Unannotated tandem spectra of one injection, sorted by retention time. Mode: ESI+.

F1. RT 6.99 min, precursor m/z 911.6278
133.0848 7
199.1308 10
283.2641 23
907.5897 43
907.6774 18
908.6069 41
908.6837 16
909.0482 6
909.6039 23
909.6649 8
911.6296 999

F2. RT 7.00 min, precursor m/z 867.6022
81.0706 6
89.0592 12
133.0790 7
283.2610 29
863.5642 49
863.6483 32
864.5700 48
864.6527 11
865.5818 24
867.6010 999

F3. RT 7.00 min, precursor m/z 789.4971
89.0604 131
133.0861 114
177.1120 105
221.1379 27
265.1652 43
283.2624 565
284.2658 99
285.2832 46
329.2987 32
778.9987 34
787.0103 139
787.5139 218
787.5671 176
789.4895 999

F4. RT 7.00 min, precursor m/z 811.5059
283.2634 108
809.5589 999
811.5035 252

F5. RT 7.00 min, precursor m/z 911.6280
89.0610 6
133.0832 8
283.2601 8
309.2739 6
411.3644 6
511.3952 6
907.5036 6
907.6007 52
908.5966 61
908.6920 6
909.6020 24
911.6277 999

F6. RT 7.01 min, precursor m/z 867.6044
87.0453 6
283.2653 17
863.5654 45
863.6486 31
863.9910 7
864.5706 33
865.5797 24
867.6011 999

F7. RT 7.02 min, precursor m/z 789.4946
87.0435 35
89.0603 99
133.0839 103
177.1117 87
199.1301 32
265.1643 42
283.2631 483
284.2680 144
285.2719 55
786.4860 38
787.0112 146
787.5127 236
787.5800 126
789.4906 999

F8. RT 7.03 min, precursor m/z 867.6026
89.0614 6
607.5118 6
863.5723 63
863.6566 16
864.5739 45
864.6518 12
865.5760 31
865.6422 6
867.6016 999

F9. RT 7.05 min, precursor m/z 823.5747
283.2619 9
819.5441 44
819.6149 12
820.5455 43
820.6245 11
821.5507 26
823.5759 999

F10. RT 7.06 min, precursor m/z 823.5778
133.0851 8
283.2625 6
309.2710 5
435.3336 6
819.5416 50
819.6206 8
820.5555 50
820.6263 9
821.4946 6
821.5583 20
823.5756 999

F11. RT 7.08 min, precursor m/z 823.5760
89.0631 6
283.2623 7
819.5471 60
819.6296 10
820.0027 5
820.5491 57
821.5540 30
823.5769 999

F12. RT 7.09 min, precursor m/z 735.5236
133.0838 6
177.1098 6
215.1270 6
283.2643 21
309.2752 8
731.4966 8
732.4383 12
732.4946 41
733.4509 11
733.5065 16
735.5242 999

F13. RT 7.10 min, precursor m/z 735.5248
177.1101 7
283.2587 7
731.4905 14
732.4954 29
733.4353 10
733.5036 14
733.5781 5
735.5236 999

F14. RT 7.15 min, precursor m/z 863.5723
89.0604 9
133.0842 18
177.1147 10
215.1288 6
309.2794 7
581.3166 9
859.6370 7
860.4987 7
860.5648 7
860.6277 7
861.5144 10
861.5549 15
861.5992 12
863.5701 999

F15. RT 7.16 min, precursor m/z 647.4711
133.0840 10
184.0744 5
644.4456 25
645.4485 20
647.4716 999

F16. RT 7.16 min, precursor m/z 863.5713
89.0606 7
133.0881 13
183.2096 14
309.2766 11
415.2308 8
581.3055 7
582.3269 8
801.6107 6
843.5871 6
860.5469 8
860.6188 11
861.5153 8
861.5613 24
863.5709 999

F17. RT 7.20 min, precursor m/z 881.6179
133.0853 16
201.1086 10
309.2784 52
820.5385 12
877.4194 8
877.5449 42
877.6725 14
877.9933 9
878.4972 12
878.5516 48
878.6247 18
879.5531 30
879.5869 31
881.6164 999

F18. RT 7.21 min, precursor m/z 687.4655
89.0604 31
113.1304 15
161.1149 17
175.1275 14
177.1111 16
283.2559 15
309.2759 26
374.2335 13
405.2058 15
677.9340 13
684.4135 52
684.9091 27
685.4380 19
687.4668 999

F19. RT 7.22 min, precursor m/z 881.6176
309.2785 20
310.2848 13
467.3748 8
623.4871 10
819.5446 8
877.5508 36
877.6700 12
878.0424 9
878.5488 23
878.6606 11
878.9941 7
879.5636 25
879.6860 10
881.6181 999

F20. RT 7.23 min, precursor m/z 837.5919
133.0856 12
215.1267 12
283.2607 11
309.2803 12
779.5432 10
833.5355 24
833.6443 11
834.0511 9
834.5240 37
834.6407 12
835.5153 22
835.5681 21
836.0201 12
837.5903 999

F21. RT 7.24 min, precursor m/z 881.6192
133.0871 6
283.2561 8
293.2065 9
309.2795 20
467.3706 7
877.4952 12
877.5483 25
877.6563 12
878.5390 21
878.6208 11
878.6780 8
879.5640 24
879.6347 6
881.6170 999

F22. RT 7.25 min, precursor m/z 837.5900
133.0805 6
297.2742 5
309.2850 14
311.2966 5
779.5551 9
833.4673 15
833.5179 19
833.6284 11
834.5254 18
834.6249 7
835.4626 10
835.5164 17
835.5588 15
837.5919 999

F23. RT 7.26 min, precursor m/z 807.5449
177.1097 7
184.0740 16
283.2607 7
284.2671 9
309.2722 6
551.3110 13
803.4825 10
803.5361 7
803.5993 10
804.5135 13
804.5877 9
805.0219 6
805.5136 17
807.5447 999

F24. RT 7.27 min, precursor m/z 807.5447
184.0714 6
283.2620 13
284.2678 7
551.3047 7
803.5888 14
804.5097 13
804.6058 5
805.0162 13
805.5157 12
807.5448 999

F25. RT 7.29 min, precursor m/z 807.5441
133.0851 7
184.0728 13
283.2615 20
284.2661 16
311.2916 8
551.3019 14
803.5967 8
804.5115 36
804.6085 7
805.0162 17
805.5280 14
806.0302 5
807.5441 999

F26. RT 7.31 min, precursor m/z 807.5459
184.0716 10
283.2635 17
284.2610 10
311.2924 6
551.3026 10
803.5975 15
804.5086 29
805.0163 18
805.5065 15
805.5667 13
805.8389 5
806.0059 11
807.5446 999

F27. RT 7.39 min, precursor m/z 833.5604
85.1036 6
89.0602 7
133.0868 6
215.1247 8
309.2804 24
310.2815 16
551.3082 11
829.5412 7
829.6058 17
830.6223 7
830.9943 7
831.5404 14
833.5595 999

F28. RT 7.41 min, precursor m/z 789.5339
89.0597 8
283.2652 6
309.2786 21
310.2814 16
311.2773 5
507.2776 17
785.5850 10
786.5012 6
786.5831 5
787.5027 14
787.5535 7
787.5916 8
789.5336 999

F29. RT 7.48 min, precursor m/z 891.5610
89.0596 28
133.0852 36
144.0757 18
177.1103 32
311.2940 386
312.3008 55
858.5535 25
887.5594 29
887.6103 19
888.5499 32
889.0824 113
889.5832 180
891.5585 999

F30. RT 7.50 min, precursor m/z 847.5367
89.0595 28
133.0865 57
177.1118 19
221.1383 15
309.2805 15
311.2929 348
312.2979 76
843.5945 14
844.5392 15
845.0519 139
845.5527 143
847.5314 999

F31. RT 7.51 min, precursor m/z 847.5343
89.0575 28
133.0839 31
144.0763 18
177.1118 28
221.1380 28
311.2950 398
312.2987 83
815.0304 26
845.0510 139
845.5540 146
847.5308 999

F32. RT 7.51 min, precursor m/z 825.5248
89.0611 24
133.0838 32
177.1139 28
221.1323 13
309.2802 15
311.2937 324
312.2960 101
443.3734 15
815.0249 13
821.5646 75
822.5604 61
823.0425 126
823.5438 156
825.5188 999

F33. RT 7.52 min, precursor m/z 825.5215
89.0586 39
133.0859 75
177.1131 48
309.2788 18
311.2936 418
312.2949 90
792.5143 17
793.0100 18
821.5716 89
822.5651 64
823.0422 201
823.5457 193
825.5187 999

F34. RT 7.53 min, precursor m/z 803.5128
89.0599 23
124.0794 19
133.0851 49
177.1108 35
221.1371 28
311.2939 422
312.2971 108
800.5145 22
801.0308 167
801.5300 168
803.5040 999

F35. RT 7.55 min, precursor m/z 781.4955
89.0608 21
133.0852 48
177.1122 41
199.1293 18
221.1352 18
265.1646 22
309.2766 18
311.2950 347
312.2967 103
777.5363 75
778.5381 69
779.0147 174
779.5169 148
781.4933 999

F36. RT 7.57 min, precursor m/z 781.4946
89.0585 57
133.0865 40
177.1081 22
221.1369 33
309.2828 16
311.2937 333
312.2960 86
313.2994 22
771.0035 16
777.5309 142
778.5411 106
779.0151 112
779.5197 143
781.4919 999

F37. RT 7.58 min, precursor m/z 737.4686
89.0599 28
133.0848 32
177.1107 32
199.1259 14
311.2946 350
312.2962 65
313.3054 20
726.9854 15
733.5048 45
734.5147 50
734.9857 106
735.4956 102
737.4659 999

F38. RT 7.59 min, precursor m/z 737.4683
89.0599 36
133.0864 40
177.1127 42
221.1357 21
311.2939 348
312.2964 58
704.4617 15
733.5028 68
734.5153 75
734.9875 149
735.4919 113
737.4670 999

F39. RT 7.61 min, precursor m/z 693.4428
89.0597 38
133.0851 40
177.1118 33
221.1397 22
243.1477 15
311.2946 294
312.2975 66
682.4492 29
689.4795 22
690.4319 17
690.4898 36
690.9567 108
691.4669 95
693.4399 999

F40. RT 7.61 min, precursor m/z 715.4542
89.0595 33
133.0849 17
177.1109 37
311.2939 285
312.2990 80
712.9770 96
713.4757 85
715.4524 999

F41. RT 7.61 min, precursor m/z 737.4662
89.0602 20
133.0839 33
166.0902 12
177.1121 19
221.1395 15
309.2825 21
311.2935 274
312.2990 85
733.5067 96
733.9504 12
734.5144 121
734.9875 142
735.4893 144
737.4662 999

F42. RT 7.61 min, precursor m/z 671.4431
89.0595 144
133.0854 160
177.1121 108
199.1276 69
221.1402 68
311.2951 999
312.2983 239
668.4366 50
668.9453 155
669.4488 166

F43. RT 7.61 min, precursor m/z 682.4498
89.0581 84
133.0852 137
177.1100 86
309.2776 66
311.2940 999
312.2955 153
679.4316 111
679.9224 53
680.4161 52

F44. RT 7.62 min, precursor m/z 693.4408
89.0604 24
133.0851 28
177.1129 36
309.2757 16
311.2943 360
312.2975 99
682.4493 17
682.9501 15
689.4852 48
690.4837 80
690.9620 138
691.4670 129
693.4403 999

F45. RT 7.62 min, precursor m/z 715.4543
87.0433 16
89.0620 20
133.0844 37
144.0781 12
177.1113 25
309.2796 21
311.2928 259
312.2973 52
704.4635 21
704.9741 18
712.4478 12
712.9751 136
713.4748 108
715.4526 999

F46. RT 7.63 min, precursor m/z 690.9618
89.0589 109
133.0849 123
155.0973 48
177.1118 98
309.2799 73
311.2936 999
312.2990 249
682.9500 48
687.4506 58
687.5156 61
688.9667 44
690.9620 323

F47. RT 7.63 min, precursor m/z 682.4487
89.0608 126
133.0848 87
177.1152 126
210.1165 61
297.2758 83
309.2796 90
311.2942 999
312.2954 270
343.2484 55
678.9164 69
679.4235 121
679.9238 132
680.4439 82
682.4459 87

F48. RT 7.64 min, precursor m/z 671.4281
89.0600 43
133.0853 34
177.1116 24
199.1275 19
221.1362 27
311.2943 263
312.2957 67
660.4419 14
660.9309 14
667.9134 14
668.4229 17
668.9498 124
669.4525 108
671.4266 999

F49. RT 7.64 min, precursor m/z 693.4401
89.0589 26
133.0853 18
177.1112 14
309.2769 20
311.2954 254
312.2963 59
365.2622 14
682.4603 18
682.9516 17
689.4847 54
690.4857 117
690.9623 106
691.4625 128
693.4400 999

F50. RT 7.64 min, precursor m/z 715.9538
89.0597 35
101.0585 18
133.0873 36
177.1117 36
309.2808 68
311.2950 395
312.2974 103
712.5032 25
712.9664 107
713.4747 121
713.9180 20
713.9741 73
714.4531 34
715.9546 999

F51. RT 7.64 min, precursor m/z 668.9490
87.0443 44
89.0593 49
133.0855 152
184.0725 47
221.1391 67
243.1510 45
309.2795 65
311.2935 999
312.3010 248
665.4443 55
667.4088 124
668.9470 216

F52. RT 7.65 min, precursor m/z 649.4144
89.0603 33
117.0901 17
133.0852 35
177.1121 25
311.2940 276
312.2982 64
638.4235 19
638.9231 16
645.4524 16
645.8959 18
646.4583 67
646.9372 74
647.4434 103
649.4142 999

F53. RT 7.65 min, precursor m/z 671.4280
89.0601 23
133.0872 19
177.1119 29
311.2943 312
312.2971 70
660.4415 14
668.4287 13
668.9508 88
669.4473 82
671.4284 999

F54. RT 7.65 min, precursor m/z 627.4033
89.0589 42
133.0836 52
177.1131 32
221.1406 17
311.2941 337
312.2972 62
624.0365 20
624.9205 46
625.4238 57
627.4015 999

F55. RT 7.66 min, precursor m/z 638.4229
89.0627 130
133.0855 79
177.1105 144
232.1313 72
309.2793 150
311.2946 999
312.2971 334
313.3038 65
377.2174 66
634.8940 95
635.3952 126
635.9033 106
636.4067 145
638.4187 97

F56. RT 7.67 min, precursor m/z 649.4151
89.0612 26
133.0854 29
177.1126 28
221.1344 23
309.2776 19
311.2932 256
312.2972 59
638.4280 19
645.4567 29
646.4048 25
646.4585 134
646.9358 65
647.4490 81
649.4142 999

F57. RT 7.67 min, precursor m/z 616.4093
133.0865 95
210.1177 77
311.2943 999
312.2976 177
331.9549 78
393.9722 142
475.9946 79
477.9932 74
612.8854 74
613.3802 137
613.4268 191
613.8793 87
614.3912 91
614.4316 85

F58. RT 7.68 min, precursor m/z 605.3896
89.0579 38
133.0852 29
177.1126 21
188.1027 13
309.2738 14
311.2942 273
312.3010 47
594.4005 18
594.8809 11
601.4310 20
602.4302 89
602.9048 41
603.4178 65
605.3878 999

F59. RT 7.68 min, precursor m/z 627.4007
89.0592 21
133.0878 20
177.1120 27
265.1621 12
283.2661 19
311.2928 229
312.2964 65
616.4097 19
616.9001 11
623.8814 12
624.0430 23
624.9216 60
625.4283 36
627.4012 999

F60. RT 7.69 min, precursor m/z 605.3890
89.0595 21
133.0850 44
177.1116 26
199.1272 15
311.2960 226
312.2964 52
594.3887 15
594.9063 20
601.8813 17
602.3826 28
602.4297 75
602.9108 36
603.4122 46
605.3882 999

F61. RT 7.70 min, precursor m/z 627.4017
89.0575 15
133.0850 24
177.1059 20
283.2619 16
311.2935 234
312.3000 88
313.2999 21
439.3626 17
616.9078 18
624.0298 38
624.3907 25
624.9171 35
625.4281 57
627.4014 999

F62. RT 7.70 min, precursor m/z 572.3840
89.0592 51
133.0871 65
221.1375 48
271.1410 49
311.2943 999
312.2983 101
313.2986 70
355.3262 52
491.3730 48
569.3552 89
569.4052 299
569.8490 53
570.3627 103
570.3992 117

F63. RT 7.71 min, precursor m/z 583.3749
89.0592 26
133.0854 43
177.1116 29
188.1029 21
221.1367 20
311.2943 207
312.2971 44
572.3882 16
572.8911 10
579.8603 17
580.3900 9
580.8955 30
581.3951 38
583.3754 999

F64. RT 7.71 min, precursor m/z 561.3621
89.0628 31
133.0855 44
144.0798 16
177.1118 27
221.1419 17
311.2949 332
312.2973 74
313.3007 15
550.8725 35
558.4075 98
558.8823 19
559.3702 19
559.4052 61
561.3613 999

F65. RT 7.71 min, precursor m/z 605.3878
89.0584 18
117.0911 11
133.0853 23
177.1127 23
309.2808 11
311.2933 176
312.2980 50
313.3029 14
594.3978 17
594.8899 12
602.4350 71
602.9062 35
603.4191 67
605.3875 999

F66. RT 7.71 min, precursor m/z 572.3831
83.0870 96
89.0587 156
133.0869 67
177.1123 49
188.1012 75
210.1156 58
283.2600 49
311.2922 999
312.2951 182
313.3044 89
568.8566 69
569.4038 282
569.8610 79
570.4064 222

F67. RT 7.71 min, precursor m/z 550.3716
89.0579 50
133.0875 167
177.1107 88
210.1156 57
232.1284 52
311.2938 999
312.3003 256
321.2349 48
327.2050 79
333.1875 56
547.3650 112
547.8474 50
548.3267 70
550.3762 81

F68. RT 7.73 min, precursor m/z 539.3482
87.0432 18
89.0606 52
133.0820 28
146.0935 17
166.0885 26
177.1095 50
188.1052 12
199.1236 13
311.2940 303
312.2958 54
313.3165 13
528.3562 13
537.3442 20
539.3481 999

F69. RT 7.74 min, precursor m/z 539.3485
89.0595 29
133.0843 33
177.1130 38
188.1044 8
221.1370 8
232.1261 10
243.1548 10
311.2943 189
312.2976 37
528.3623 10
536.8516 9
537.3696 19
537.8298 8
539.3496 999

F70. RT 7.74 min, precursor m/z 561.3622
89.0593 24
117.0904 17
133.0867 16
177.1133 26
221.1367 31
311.2935 331
312.2976 29
343.7436 14
550.8724 18
558.3542 33
558.4128 41
558.8884 22
559.3984 36
561.3617 999

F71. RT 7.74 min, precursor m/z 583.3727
85.1029 15
87.0444 19
89.0612 50
133.0876 19
156.1012 15
210.1140 14
311.2963 139
312.2946 61
483.3810 17
572.3915 13
580.3669 16
581.3508 17
581.3915 25
583.3755 999

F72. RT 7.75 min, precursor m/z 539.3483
89.0588 18
117.0935 11
133.0878 17
178.1122 18
210.1127 12
222.1412 9
232.1297 15
267.2475 10
274.2169 9
311.2920 213
312.3015 57
536.8397 14
537.3746 28
539.3466 999

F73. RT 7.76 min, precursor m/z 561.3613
89.0629 26
103.0751 16
117.0922 18
133.0876 24
177.1070 24
285.2049 17
309.2743 25
310.2783 17
311.2939 238
312.2987 39
558.4026 32
558.4362 19
559.3740 55
561.3621 999

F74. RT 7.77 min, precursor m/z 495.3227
89.0597 84
113.1339 12
133.0847 27
143.0681 14
177.1103 47
199.1270 15
311.2938 220
312.3055 17
312.3370 16
453.3293 17
492.3069 36
492.3826 19
493.3574 30
495.3217 999

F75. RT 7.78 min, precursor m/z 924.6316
311.2983 12
639.3572 20
920.6076 12
921.6104 21
922.6060 15
924.6318 999

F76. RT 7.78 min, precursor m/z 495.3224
81.0705 28
89.0608 28
133.0858 29
155.0727 15
267.2640 21
311.2969 180
312.2965 38
313.2943 18
316.2804 15
340.2102 15
450.7855 15
453.3432 15
493.3431 15
495.3195 999

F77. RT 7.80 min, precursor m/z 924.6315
311.3005 15
312.3002 12
639.3571 26
920.6773 16
921.6118 19
924.6302 999

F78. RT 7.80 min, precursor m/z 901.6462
89.0609 57
133.0855 85
177.1099 69
309.2792 49
311.2937 999
312.2980 213
313.3081 42
897.5991 49
898.5905 53
899.5607 57
901.6442 195

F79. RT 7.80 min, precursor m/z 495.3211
89.0613 24
103.0802 17
133.0874 52
153.0966 20
177.1129 36
181.1294 16
267.2705 25
283.1725 25
311.2935 142
311.3750 20
312.2990 27
313.2838 31
493.2982 24
495.3212 999

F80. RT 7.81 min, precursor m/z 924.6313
311.2944 12
639.3541 24
921.6118 11
922.6211 12
924.6309 999

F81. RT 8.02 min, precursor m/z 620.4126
243.9400 90
245.9354 157
287.9443 103
289.9414 114
331.9525 152
393.9693 200
413.9755 150
455.9874 113
475.9930 133
477.9879 227
540.0045 404
558.0178 244
617.4531 106
620.4123 999

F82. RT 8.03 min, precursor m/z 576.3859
89.0602 40
133.0845 28
177.1079 20
276.1535 19
337.3131 24
380.2833 17
439.7540 28
565.3929 29
565.8941 22
569.3150 15
573.4231 94
573.9061 45
574.4099 18
576.3838 999

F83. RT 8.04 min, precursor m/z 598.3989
89.0590 30
144.0733 25
169.1162 19
221.1371 53
309.2782 24
339.3321 20
377.2144 17
427.3560 19
587.4124 28
587.8981 25
595.3817 18
595.9039 18
596.4164 65
598.3968 999

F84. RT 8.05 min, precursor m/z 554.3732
89.0589 43
133.0810 22
166.0908 19
177.1090 24
210.1135 27
232.1266 20
417.7423 21
421.2521 22
543.3854 24
543.8816 35
544.3994 23
551.3937 31
552.3984 33
554.3727 999

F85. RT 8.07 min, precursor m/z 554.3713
83.0854 22
89.0605 38
117.0918 17
133.0846 45
161.1311 19
188.1008 26
210.1195 50
311.3056 17
339.3176 24
417.2455 22
543.3813 33
551.9019 20
552.3921 26
554.3713 999

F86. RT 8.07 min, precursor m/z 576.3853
133.0836 32
210.1163 28
276.1548 27
309.2739 20
311.2978 20
358.2685 15
439.2321 24
439.2626 20
565.3860 19
565.8937 28
573.4276 19
573.8898 32
574.3936 33
576.3837 999

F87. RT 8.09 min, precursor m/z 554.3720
133.0868 25
177.1105 23
243.1449 24
251.0554 13
295.2457 13
339.3296 28
367.3181 20
543.3848 33
543.8785 20
544.3760 15
551.3906 21
551.8922 27
552.3630 45
554.3710 999

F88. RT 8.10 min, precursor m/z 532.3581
101.0945 13
133.0826 29
177.1055 36
191.1817 15
199.1404 17
333.1879 16
402.3011 18
447.4069 16
455.3104 23
511.6585 16
526.3150 22
529.8754 30
530.3758 25
532.3602 999

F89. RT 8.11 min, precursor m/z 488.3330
85.1018 29
89.0625 23
90.0632 28
144.1272 19
177.1217 29
188.1034 23
221.1342 22
269.0215 23
351.2065 40
427.3684 26
469.4788 21
477.3410 23
486.3452 20
488.3324 999

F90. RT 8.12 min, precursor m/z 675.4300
121.1025 62
157.1188 63
199.1337 77
293.1817 65
309.2838 86
311.2959 235
671.4990 82
671.9288 90
672.4188 103
672.9036 83
672.9381 125
673.4862 318
673.8923 70
675.4317 999

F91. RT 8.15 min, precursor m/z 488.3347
89.0604 39
102.0694 41
144.0754 61
153.1664 43
177.1111 38
233.1130 150
235.1252 38
366.3069 57
380.7935 45
443.4258 41
477.8373 39
485.3659 43
486.4398 46
488.3343 999
